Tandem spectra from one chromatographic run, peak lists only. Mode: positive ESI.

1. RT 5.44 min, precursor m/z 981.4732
strong (over 15%): 145.0507, 147.0431, 163.0594, 271.0594, 279.2312, 280.2364, 293.0977, 297.2412, 325.1108, 333.2621, 334.2617 | weak (up to 15%): 123.1233, 127.0404, 137.1353, 177.0555, 201.0986, 225.1278, 243.2112, 261.2190, 262.2266, 294.1056, 314.8431, 315.2544, 326.1148, 365.1161, 433.1139, 521.6478, 569.7515, 674.3038, 757.2877, 789.8645, 823.6693, 892.3107, 912.9497, 974.4010, 978.4103

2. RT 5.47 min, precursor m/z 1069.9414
strong (over 15%): 87.1010, 107.0496, 110.0689, 112.0945, 120.0831, 159.0917, 163.0754, 209.1050, 245.2031, 271.0588, 293.1049, 318.1481, 323.1154, 330.0957, 377.1529, 378.1831, 389.1037, 397.3025, 537.2028, 563.2184, 644.2360, 706.8600, 725.2224, 829.3216, 945.7238, 969.6409, 1009.9025, 1011.8906, 1014.0485, 1019.6852, 1026.4089, 1027.6884, 1045.9286, 1051.1722, 1067.7220, 1069.9360

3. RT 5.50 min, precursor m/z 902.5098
strong (over 15%): 87.0491, 110.0723, 110.0953, 136.0786, 145.0483, 147.0435, 271.0579, 293.0990, 353.1724, 431.0947, 431.3394, 573.8415, 580.2513, 880.0483, 898.4755, 900.4960, 902.5057 | weak (up to 15%): 96.0804, 182.1381, 287.0556, 398.2362, 398.3495, 401.2177, 414.3346, 435.1758, 439.1784, 495.6773, 530.2122, 651.7226, 689.3302, 775.9021, 785.0007, 811.2268, 847.6447, 882.4670, 899.4883

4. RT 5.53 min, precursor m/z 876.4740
strong (over 15%): 876.4736 | weak (up to 15%): 108.0808, 111.0424, 111.0780, 114.1009, 131.0804, 142.0883, 147.0439, 194.1073, 207.1439, 208.0607, 217.1092, 234.1065, 249.1002, 252.1261, 270.1620, 271.0622, 293.1046, 323.1212, 329.1564, 353.1872, 377.1787, 389.2187, 414.7312, 433.1263, 435.1718, 501.2394, 579.2386, 753.2889, 786.0815, 827.3954, 861.1395, 864.0244, 873.8007, 874.3828, 874.4439

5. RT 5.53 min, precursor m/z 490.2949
strong (over 15%): 88.0668, 102.0546, 110.0639, 112.0833, 119.0734, 122.0996, 133.0937, 134.0220, 139.0731, 145.0514, 146.0957, 180.1043, 195.1170, 195.1990, 201.0892, 211.1293, 234.1189, 270.1143, 275.0831, 278.0873, 290.1504, 291.1314, 299.1503, 325.0649, 327.0540, 331.1227, 343.1701, 366.1649, 373.1673, 373.6691, 375.2181, 398.3413, 399.3446, 415.1545, 474.2095, 488.2231

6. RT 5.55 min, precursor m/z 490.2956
strong (over 15%): 84.0459, 93.0332, 97.0279, 105.0715, 111.0465, 112.0882, 116.0294, 120.0844, 122.0732, 134.0427, 147.0430, 155.0341, 171.1095, 180.1106, 188.0621, 209.0858, 221.1302, 235.1072, 242.0797, 243.1032, 301.2379, 315.0946, 330.1789, 335.1545, 357.1811, 378.1312, 398.3430, 399.3459, 401.1616, 404.1540, 405.1927, 413.1857, 423.1413, 433.2272, 476.2212, 490.2890

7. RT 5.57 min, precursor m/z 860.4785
strong (over 15%): 860.4755 | weak (up to 15%): 83.0589, 110.0696, 120.0822, 129.0569, 136.0769, 159.0946, 166.0956, 169.0867, 178.0713, 190.0797, 210.0701, 221.1021, 222.1108, 232.1400, 235.1478, 249.0993, 293.1045, 320.1453, 347.1816, 361.1316, 462.1846, 552.2615, 563.2252, 594.2527, 690.3582, 721.6271, 754.2492, 776.2653, 793.7929, 796.8714, 800.5859, 837.7217, 841.3675, 857.5251, 858.4251

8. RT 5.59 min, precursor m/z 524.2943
strong (over 15%): 398.3400, 399.3448 | weak (up to 15%): 82.0652, 85.0293, 95.0519, 97.0290, 111.0443, 115.0393, 116.0722, 123.0836, 127.0397, 129.0564, 145.0454, 147.0617, 163.0564, 163.1227, 177.0519, 178.1733, 182.0466, 209.0914, 210.1277, 214.0484, 256.1152, 271.0682, 294.0935, 300.0896, 314.1620, 377.1374, 397.6621, 400.3443, 436.1957, 482.2693, 485.7620, 491.2052, 507.1805, 507.2530

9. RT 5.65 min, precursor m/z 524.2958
strong (over 15%): 127.0386, 398.3391, 399.3431 | weak (up to 15%): 81.0364, 83.0535, 97.0257, 98.0629, 99.0424, 99.0677, 107.0517, 109.0255, 115.0413, 121.0254, 121.0648, 134.0635, 138.0549, 145.0498, 146.0607, 156.0683, 163.0606, 169.0532, 188.0690, 189.0724, 195.0956, 196.1092, 249.1326, 273.0956, 290.1320, 307.1124, 321.6790, 326.1772, 383.3256, 397.2051, 445.7484, 446.2436, 448.2332

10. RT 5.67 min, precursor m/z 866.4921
strong (over 15%): 866.4919

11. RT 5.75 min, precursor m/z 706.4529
strong (over 15%): 706.4527 | weak (up to 15%): 704.4368

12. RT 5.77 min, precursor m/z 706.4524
strong (over 15%): 706.4517 | weak (up to 15%): 85.0259, 98.0984, 127.0381, 147.0482, 147.0683, 191.0325, 254.1446, 271.0611, 315.1050, 317.1768, 333.1386, 360.1607, 375.1506, 396.3301, 406.6927, 463.0882, 468.7405, 479.0507, 481.1855, 520.2059, 521.7036, 550.7495, 560.3785, 572.9133, 580.2564, 596.7621, 615.1454, 622.0331, 648.1138, 676.0207, 694.2726, 704.4344

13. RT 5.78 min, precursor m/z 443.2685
strong (over 15%): 398.3415, 399.3445 | weak (up to 15%): 85.0293, 87.0417, 89.0418, 91.0531, 93.0716, 95.0463, 98.0951, 109.0290, 111.0494, 112.0799, 125.0216, 127.0405, 129.0531, 130.0563, 145.0505, 147.0615, 148.0789, 214.9877, 248.1295, 267.1639, 300.1246, 338.1391, 369.1707, 374.1615, 396.2707, 397.3341, 397.7731, 398.4532, 399.4550, 400.3467, 424.2584

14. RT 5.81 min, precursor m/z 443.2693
strong (over 15%): 398.3405, 399.3440 | weak (up to 15%): 83.0499, 85.0276, 97.0273, 98.0955, 105.0716, 107.0847, 115.0378, 117.0555, 124.0984, 128.9832, 129.0543, 133.0604, 160.1158, 161.0683, 169.0977, 180.1204, 199.1189, 207.0610, 215.1409, 223.1082, 231.0972, 233.1016, 295.1727, 317.2034, 321.1216, 337.6564, 383.2542, 385.0936, 397.8711, 400.3487, 401.3521, 401.9308, 403.1435, 440.1414

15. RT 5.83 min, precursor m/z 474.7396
strong (over 15%): 243.0287, 398.3406, 399.3443 | weak (up to 15%): 84.0545, 93.0677, 98.9840, 109.0296, 111.0432, 127.0408, 129.0600, 134.9837, 145.0487, 147.0643, 151.0118, 152.9895, 170.9984, 176.9932, 192.1470, 201.0078, 208.1238, 211.0455, 219.0197, 220.0141, 227.0337, 237.0862, 241.0350, 280.0920, 308.6735, 321.1647, 336.0926, 380.7000, 381.2006, 396.3259, 399.2107, 472.2347, 473.2233

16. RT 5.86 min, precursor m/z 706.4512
strong (over 15%): 706.4512 | weak (up to 15%): 224.0981, 461.1301, 622.0333, 704.4317, 704.5167

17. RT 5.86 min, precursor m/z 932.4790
strong (over 15%): 932.4742 | weak (up to 15%): 118.0904, 168.0644, 172.0758, 174.0900, 190.1292, 196.0945, 211.1263, 290.2282, 292.1486, 293.1033, 303.1632, 317.0746, 330.1283, 331.1370, 380.3333, 404.7058, 454.0695, 481.1457, 535.2324, 565.2098, 566.1273, 589.2105, 600.6097, 639.5564, 646.2415, 652.1993, 669.2388, 690.2906, 692.2671, 774.3017, 789.4968, 834.5197, 882.8635, 914.4789, 930.4679

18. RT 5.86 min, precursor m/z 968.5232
strong (over 15%): 966.5371, 968.5201 | weak (up to 15%): 147.0451, 147.0730, 168.1082, 213.1680, 255.0835, 272.0640, 281.2444, 288.1993, 293.1043, 303.2324, 303.2567, 328.2092, 346.1559, 363.2043, 364.1295, 369.3422, 376.2061, 383.1060, 395.2063, 433.2024, 440.1161, 450.1926, 526.5417, 569.0690, 643.7318, 657.7103, 668.2464, 702.7693, 740.3890, 747.4337, 796.8212, 861.9505, 964.5523, 965.5286

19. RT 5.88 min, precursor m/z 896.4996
strong (over 15%): 896.4987 | weak (up to 15%): 109.0399, 128.0408, 145.0280, 147.0404, 166.1238, 217.0975, 228.1043, 233.2016, 235.1062, 271.0577, 272.0618, 319.6599, 327.1185, 384.1496, 402.7121, 427.3168, 435.1619, 445.4756, 459.1365, 546.2223, 595.1691, 608.2695, 645.1448, 651.2092, 681.1733, 703.2751, 751.3196, 805.3976, 840.2039, 863.3751, 866.6265, 878.6970, 893.5103, 893.6722, 894.5292

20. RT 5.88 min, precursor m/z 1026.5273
strong (over 15%): 1026.5308 | weak (up to 15%): 109.0690, 118.0795, 159.1008, 184.1452, 235.1092, 249.1010, 271.0564, 292.1213, 296.1793, 333.2133, 349.1368, 350.1890, 383.3511, 391.2121, 399.1925, 433.1054, 447.2777, 455.2310, 498.1919, 519.1988, 558.2430, 567.6798, 592.1896, 619.2592, 703.8341, 725.2166, 768.7950, 768.8336, 867.4944, 869.4854, 927.5049, 973.4401, 981.1042, 1024.4559, 1024.5131

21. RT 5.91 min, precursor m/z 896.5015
strong (over 15%): 892.5025, 893.5125, 894.5076, 896.4984 | weak (up to 15%): 85.0275, 129.0553, 132.9972, 157.1069, 165.0542, 198.0790, 214.1822, 240.1094, 280.1482, 299.1396, 300.9995, 334.1939, 393.2950, 400.2259, 428.3131, 492.1811, 518.4286, 532.2002, 541.2055, 553.3364, 559.9226, 633.7211, 644.2054, 646.2358, 688.2697, 719.3851, 829.0424, 853.2736, 861.3369, 880.3948, 892.3329, 892.9467

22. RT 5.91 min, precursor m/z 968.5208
strong (over 15%): 271.0574, 966.5461, 968.5253 | weak (up to 15%): 84.0640, 145.0478, 148.1188, 172.0693, 172.1617, 209.1287, 272.0769, 293.1075, 295.0988, 316.1323, 325.1051, 363.9053, 385.1789, 416.1491, 455.1205, 465.2720, 511.2148, 525.1916, 529.2549, 603.1946, 749.8375, 835.5156, 851.6481, 852.2330, 852.8148, 868.4943, 896.4616, 933.9465, 949.3956, 954.6104, 965.3878, 965.5424, 966.4148

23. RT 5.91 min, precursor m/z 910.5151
strong (over 15%): 910.5122 | weak (up to 15%): 109.1001, 123.1520, 127.0393, 131.0871, 150.0659, 171.0690, 178.0898, 189.0886, 192.0640, 217.1248, 293.1318, 297.1175, 301.1790, 306.1057, 310.0809, 321.1367, 325.1085, 366.1542, 435.0538, 464.8132, 573.1454, 592.6297, 632.2704, 635.2988, 662.3325, 725.3116, 771.8187, 772.2938, 777.3747, 852.3129, 852.4839, 853.5757, 859.3364, 882.3015, 893.3567

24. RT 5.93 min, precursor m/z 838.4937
strong (over 15%): 838.4931 | weak (up to 15%): 109.0295, 161.1261, 164.1078, 190.0495, 191.1365, 202.0557, 218.0904, 262.1239, 272.0605, 273.1077, 325.1304, 334.1357, 341.9699, 409.7409, 432.6559, 433.0199, 505.7314, 512.8120, 526.2264, 557.1313, 574.7172, 603.7758, 616.9651, 619.6844, 620.7144, 659.8019, 821.5366, 833.5842, 836.3478, 836.9847

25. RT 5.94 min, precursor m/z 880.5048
strong (over 15%): 880.5033 | weak (up to 15%): 85.0294, 129.0547, 147.0448, 147.0623, 159.0806, 168.1055, 171.0651, 175.0750, 175.1197, 183.1535, 213.1714, 253.1946, 271.0552, 271.1495, 309.6748, 327.1291, 344.0874, 384.1533, 385.2101, 392.2975, 396.9628, 410.3018, 428.3148, 433.1172, 509.1893, 575.4277, 683.3230, 720.3667, 736.4250, 809.4373, 816.9098, 852.4716, 866.6538, 878.3425, 878.4859

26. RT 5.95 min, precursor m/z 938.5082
strong (over 15%): 936.5246, 938.5076 | weak (up to 15%): 114.1054, 116.0700, 129.0552, 145.0447, 147.0777, 163.0585, 163.0855, 169.1305, 187.1496, 193.1264, 252.2110, 271.2281, 272.1458, 279.0510, 308.1093, 325.1362, 336.1377, 353.1381, 360.1599, 368.1925, 427.1809, 450.6521, 460.1907, 487.2091, 519.6607, 571.0052, 580.2838, 799.8204, 802.9443, 839.7021, 894.5298, 895.5382, 935.5538, 936.4170

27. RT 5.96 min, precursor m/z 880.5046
strong (over 15%): 880.5028 | weak (up to 15%): 108.0435, 139.0448, 142.9451, 147.0429, 149.0447, 149.0763, 156.0681, 164.0926, 170.0861, 177.0570, 181.0981, 182.0842, 183.1590, 207.0665, 210.0701, 240.1049, 253.1182, 271.0623, 309.1433, 316.0970, 373.1308, 391.1726, 414.3057, 494.2168, 511.5792, 534.2895, 599.1434, 635.9958, 679.3632, 706.4452, 767.6484, 815.2174, 822.6829, 862.6914, 878.4826

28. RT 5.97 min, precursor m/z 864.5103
strong (over 15%): 864.5111 | weak (up to 15%): 110.0972, 136.1155, 189.1160, 224.0771, 250.1125, 254.1093, 258.0867, 303.1180, 309.1573, 311.0691, 365.1923, 434.3948, 453.2137, 466.2118, 485.1662, 498.2208, 514.2405, 517.2569, 536.2446, 551.9670, 558.1786, 594.8052, 601.6623, 602.0672, 615.2527, 617.7410, 638.7215, 639.7219, 653.3267, 728.7269, 749.0865, 785.1054, 851.3350, 860.9344, 861.3716

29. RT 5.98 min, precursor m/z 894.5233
strong (over 15%): 894.5207 | weak (up to 15%): 127.0393, 151.1221, 156.0929, 179.0809, 229.1535, 254.2012, 271.0538, 326.1266, 439.0902, 453.1968, 480.2430, 506.4875, 523.6982, 644.0037, 680.6335, 683.9003, 769.3461, 776.0837, 779.7772, 782.3620, 797.1687, 885.6536, 892.5052, 892.9872

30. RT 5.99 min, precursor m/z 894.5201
strong (over 15%): 894.5213 | weak (up to 15%): 111.0422, 121.0865, 131.1395, 178.0924, 212.0777, 242.1427, 271.0580, 272.0624, 283.0778, 303.0845, 326.1409, 404.1416, 448.1508, 454.1963, 473.1840, 489.0850, 510.2488, 532.2507, 612.2725, 612.7794, 643.4941, 661.9744, 856.8087, 874.8638, 876.6584, 886.3637, 887.8848, 889.2252, 892.5059

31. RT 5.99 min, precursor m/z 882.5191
strong (over 15%): 880.5029, 882.5198 | weak (up to 15%): 127.0393, 137.0217, 159.1208, 163.0766, 177.0538, 183.0648, 194.0947, 199.1130, 213.1620, 229.1474, 257.1229, 271.0610, 297.0764, 353.2054, 362.2383, 371.1707, 399.3503, 433.1151, 579.1733, 593.7872, 599.2455, 626.8674, 676.5312, 681.3079, 701.1777, 704.5303, 706.2812, 706.3417, 727.9487, 818.8774, 851.3581, 867.3228, 873.3589, 879.8333

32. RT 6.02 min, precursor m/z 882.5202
strong (over 15%): 271.0599, 880.4925, 882.5137 | weak (up to 15%): 147.0435, 150.1293, 169.0607, 199.0989, 241.0733, 265.7223, 271.2118, 293.1382, 294.1058, 308.0361, 321.0655, 402.1256, 410.7035, 433.1136, 474.1837, 536.7327, 551.3691, 588.2718, 592.2765, 609.2112, 638.2743, 647.2877, 674.2576, 681.2561, 691.3823, 706.4633, 725.1978, 790.3008, 797.3033, 851.3233, 863.4366, 866.4875, 873.7527

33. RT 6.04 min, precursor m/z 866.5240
strong (over 15%): 866.5214 | weak (up to 15%): 114.0991, 150.1285, 159.0933, 185.0989, 229.0964, 235.0788, 242.8704, 271.0632, 272.0836, 341.3196, 343.0262, 350.8255, 372.1674, 392.0935, 414.1763, 425.1207, 457.9033, 491.0263, 536.1710, 552.1306, 585.2318, 611.3284, 618.9327, 648.2494, 673.9894, 675.9007, 681.5989, 706.3842, 720.7033, 779.0225, 787.2966, 795.1436, 816.7455, 853.8433, 864.5060

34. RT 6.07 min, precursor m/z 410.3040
strong (over 15%): 410.3057 | weak (up to 15%): 83.0480, 98.0943, 137.9941, 138.0478, 142.0503, 143.9048, 147.0470, 164.0800, 167.0169, 175.0593, 175.1277, 196.0750, 199.0682, 202.1293, 205.0885, 212.0662, 218.1140, 223.0812, 237.0890, 246.0102, 249.1167, 265.1086, 268.1378, 274.1472, 277.1744, 292.1553, 306.1181, 307.1202, 308.1315, 309.1109, 320.1009, 340.1891, 386.2061, 406.4515, 408.2902

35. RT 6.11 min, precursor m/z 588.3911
strong (over 15%): 588.3892 | weak (up to 15%): 85.0257, 107.9691, 114.0672, 120.0800, 122.0951, 130.0851, 136.0804, 140.0878, 141.0945, 147.0482, 154.0527, 156.0631, 167.0965, 171.1145, 175.1014, 191.1861, 214.0513, 242.0839, 284.1896, 286.0900, 293.2131, 309.1224, 310.0635, 346.7112, 452.2281, 456.5215, 469.2650, 472.5538, 481.3416, 488.9927, 509.3017, 515.7838, 539.2739, 543.6461, 553.2686

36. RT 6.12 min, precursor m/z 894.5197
strong (over 15%): 894.5211 | weak (up to 15%): 109.0254, 110.0806, 119.0442, 147.0548, 147.0851, 185.0476, 201.0115, 201.0848, 205.0459, 222.0727, 271.1302, 271.1662, 307.1471, 321.0800, 339.1742, 354.1855, 374.0419, 429.0986, 447.2149, 471.6718, 473.2147, 530.8622, 531.7697, 557.9066, 590.1014, 655.2038, 660.6558, 693.5909, 730.2740, 737.2651, 744.8158, 759.7859, 774.2630, 781.7001, 834.9965

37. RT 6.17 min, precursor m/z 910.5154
strong (over 15%): 910.5164 | weak (up to 15%): 83.0534, 87.0527, 184.0426, 191.0403, 204.1156, 213.7924, 219.0811, 235.0176, 261.2104, 271.0567, 290.1279, 293.1006, 302.1078, 350.1962, 376.1440, 398.2116, 411.1750, 416.1856, 497.8168, 547.7565, 638.0029, 639.2390, 665.2371, 676.3294, 708.2664, 735.9529, 775.7123, 793.3499, 812.8969, 830.3882, 838.8380, 867.4456, 878.9322, 883.4830, 908.4412

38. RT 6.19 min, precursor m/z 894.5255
strong (over 15%): 894.5199 | weak (up to 15%): 105.0174, 109.0980, 114.0502, 116.0443, 116.0764, 134.0403, 147.0318, 161.0503, 162.0891, 164.0620, 183.1481, 187.0788, 201.0564, 211.0885, 215.0473, 221.0881, 271.1397, 345.1910, 365.1086, 397.1331, 401.1293, 439.1817, 454.2300, 467.1718, 535.1996, 599.5667, 622.1816, 657.2252, 659.9244, 793.7867, 806.4583, 816.2734, 881.8053, 885.3811, 892.3881

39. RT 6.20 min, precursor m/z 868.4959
strong (over 15%): 167.1059, 866.4736, 868.4916 | weak (up to 15%): 111.0394, 114.1012, 125.0948, 130.0670, 163.0703, 168.0695, 197.1315, 211.1493, 213.1606, 214.1445, 234.1194, 251.1766, 305.9250, 310.1685, 322.2352, 381.1989, 382.8724, 386.6868, 407.9641, 414.2087, 414.3098, 431.2056, 449.0498, 501.2479, 567.0593, 659.3314, 682.1492, 758.0600, 765.0450, 779.8495, 822.6088, 849.4628, 866.0704

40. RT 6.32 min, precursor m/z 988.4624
strong (over 15%): 120.0779, 163.0591, 164.9241, 263.2337, 482.7693, 812.0983, 985.5811, 988.4631 | weak (up to 15%): 147.0392, 201.0988, 205.0657, 211.1089, 272.0738, 277.0023, 288.1486, 318.0763, 325.1090, 366.0060, 379.1736, 485.3415, 518.0487, 526.1219, 543.7529, 679.8818, 691.8689, 742.6031, 747.9063, 798.3065, 804.5683, 811.2542, 815.9899, 895.1231, 921.9000, 931.8336, 942.0524, 949.8373

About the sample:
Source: Solanum tuberosum
Instrument: maXis Impact
This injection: treatment: Chips; material: potato tuber; strain: All Red; method: C18 reversed-phase, positive polarity, maXis Impact; flesh color: Red
Dataset: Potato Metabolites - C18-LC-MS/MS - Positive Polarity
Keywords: Potato metabolites
